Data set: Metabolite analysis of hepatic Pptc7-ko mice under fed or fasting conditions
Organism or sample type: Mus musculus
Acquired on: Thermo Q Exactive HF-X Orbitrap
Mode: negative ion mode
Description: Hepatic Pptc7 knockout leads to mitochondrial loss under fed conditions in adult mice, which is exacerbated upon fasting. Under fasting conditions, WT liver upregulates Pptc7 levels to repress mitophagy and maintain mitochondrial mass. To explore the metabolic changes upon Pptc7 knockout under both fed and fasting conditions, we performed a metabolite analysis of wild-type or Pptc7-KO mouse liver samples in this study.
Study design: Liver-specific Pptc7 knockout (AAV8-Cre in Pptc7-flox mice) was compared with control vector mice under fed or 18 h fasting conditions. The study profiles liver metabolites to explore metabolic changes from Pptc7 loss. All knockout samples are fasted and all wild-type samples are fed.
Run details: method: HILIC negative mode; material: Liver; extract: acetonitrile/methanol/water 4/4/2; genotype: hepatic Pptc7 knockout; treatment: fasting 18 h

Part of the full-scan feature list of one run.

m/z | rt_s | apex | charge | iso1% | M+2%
254.9814 | 638 | 7.3e5 | - | - | -
346.9908 | 638 | 7.0e5 | - | - | -
327.9845 | 638 | 6.9e5 | - | - | -
280.9553 | 638 | 6.6e5 | - | - | -
184.9540 | 638 | 6.2e5 | - | - | -
389.5158 | 639 | 5.5e6 | 2 | 27 | -
127.0500 | 639 | 2.9e6 | - | - | -
177.0396 | 639 | 2.8e6 | - | - | -
425.5683 | 639 | 2.8e6 | 2 | 35 | -
232.0822 | 639 | 2.7e6 | - | - | -
115.0390 | 639 | 2.2e6 | - | - | -
166.0171 | 639 | 1.8e6 | - | - | -
350.5273 | 639 | 1.8e6 | 2 | 22 | -
563.0676 | 639 | 1.5e6 | - | - | -
257.0333 | 639 | 1.2e6 | - | - | -
124.9999 | 639 | 1.2e6 | - | - | -
78.9579 | 639 | 9.7e5 | - | - | -
111.0077 | 639 | 9.6e5 | - | - | -
494.0465 | 639 | 9.0e5 | - | - | -
762.0291 | 639 | 8.7e5 | - | - | -
557.0800 | 639 | 8.2e5 | - | - | -
188.9853 | 639 | 8.1e5 | - | - | -
422.9181 | 639 | 7.8e5 | - | - | -
111.0189 | 639 | 7.5e5 | - | - | -
362.9506 | 639 | 7.3e5 | - | - | -
440.9279 | 639 | 6.9e5 | - | - | -
644.0289 | 639 | 6.1e5 | - | - | -
406.0012 | 639 | 3.3e6 | 1 | 18 | -
138.9696 | 639 | 2.9e6 | - | - | -
205.0711 | 640 | 6.0e6 | 1 | 9 | -
190.0350 | 640 | 2.8e6 | - | - | -
172.0243 | 640 | 1.8e6 | - | - | -
289.1044 | 640 | 1.1e6 | - | - | -
443.1256 | 640 | 1.0e6 | - | - | -
935.1388 | 640 | 8.6e5 | - | - | -
378.0863 | 640 | 6.2e5 | - | - | -
366.0433 | 640 | 2.7e6 | - | - | -
357.1037 | 640 | 2.1e6 | - | - | -
305.7951 | 640 | 2.1e6 | - | - | -
245.0773 | 640 | 1.3e6 | - | - | -
468.1288 | 640 | 1.3e6 | - | - | -
154.0137 | 640 | 1.1e6 | - | - | -
306.3629 | 640 | 1.0e6 | - | - | -
410.0498 | 640 | 8.6e5 | - | - | -
330.0540 | 640 | 7.1e5 | - | - | -
262.0932 | 641 | 2.6e6 | - | - | -
309.0838 | 641 | 1.2e6 | - | - | -
286.0933 | 641 | 8.2e5 | - | - | -
110.0237 | 641 | 1.0e6 | - | - | -
184.1084 | 641 | 8.9e5 | - | - | -
98.0237 | 641 | 7.4e5 | - | - | -
198.0877 | 641 | 6.5e5 | - | - | -
228.0985 | 642 | 4.3e6 | 1 | 13 | -
101.0710 | 642 | 3.9e6 | - | - | -
160.0065 | 642 | 3.0e6 | - | - | -
304.7644 | 642 | 1.7e6 | - | - | -
109.0397 | 642 | 9.3e5 | - | - | -
125.0346 | 642 | 9.0e5 | - | - | -
153.0661 | 642 | 8.9e5 | - | - | -
197.0560 | 642 | 8.6e5 | - | - | -
307.6732 | 642 | 8.3e5 | - | - | -
145.4912 | 642 | 7.7e5 | - | - | -
82.0287 | 642 | 7.5e5 | - | - | -
179.0454 | 642 | 7.4e5 | - | - | -
144.6333 | 642 | 7.3e5 | - | - | -
262.0859 | 642 | 7.3e5 | - | - | -
185.0559 | 642 | 6.1e5 | - | - | -
306.4194 | 642 | 5.8e6 | 1 | 8 | -
254.0778 | 642 | 5.7e6 | - | - | -
146.0581 | 642 | 5.3e6 | - | - | -
210.0878 | 642 | 4.0e6 | 1 | 12 | -
306.4309 | 642 | 2.4e6 | - | - | -
136.9902 | 642 | 2.3e6 | - | - | -
291.1314 | 642 | 2.3e6 | - | - | -
344.0320 | 642 | 1.7e6 | - | - | -
84.0444 | 642 | 1.5e6 | - | - | -
241.0490 | 642 | 1.4e6 | - | - | -
242.0777 | 642 | 9.3e5 | - | - | -
99.0553 | 642 | 7.7e5 | - | - | -
303.3568 | 642 | 6.3e5 | - | - | -
143.0452 | 643 | 2.7e6 | - | - | -
177.0331 | 643 | 1.9e6 | - | - | -
313.1129 | 643 | 1.8e6 | - | - | -
260.0881 | 643 | 1.7e6 | - | - | -
788.0899 | 643 | 1.2e6 | - | - | -
135.0554 | 643 | 6.7e5 | - | - | -
227.0643 | 643 | 3.1e6 | - | - | -
237.0360 | 643 | 2.7e6 | - | - | -
635.1424 | 643 | 2.7e6 | 1 | 24 | -
79.9563 | 643 | 1.6e6 | - | - | -
349.0889 | 643 | 1.1e6 | - | - | -
204.0505 | 643 | 6.6e5 | - | - | -
412.5333 | 644 | 4.3e6 | 2 | 32 | -
200.0558 | 644 | 1.9e6 | - | - | -
393.5408 | 644 | 1.8e6 | - | - | -
281.0628 | 644 | 1.8e6 | - | - | -
273.9656 | 644 | 1.1e6 | - | - | -
808.0641 | 644 | 1.0e6 | - | - | -
158.9108 | 644 | 8.7e5 | - | - | -
421.5389 | 644 | 8.4e5 | - | - | -
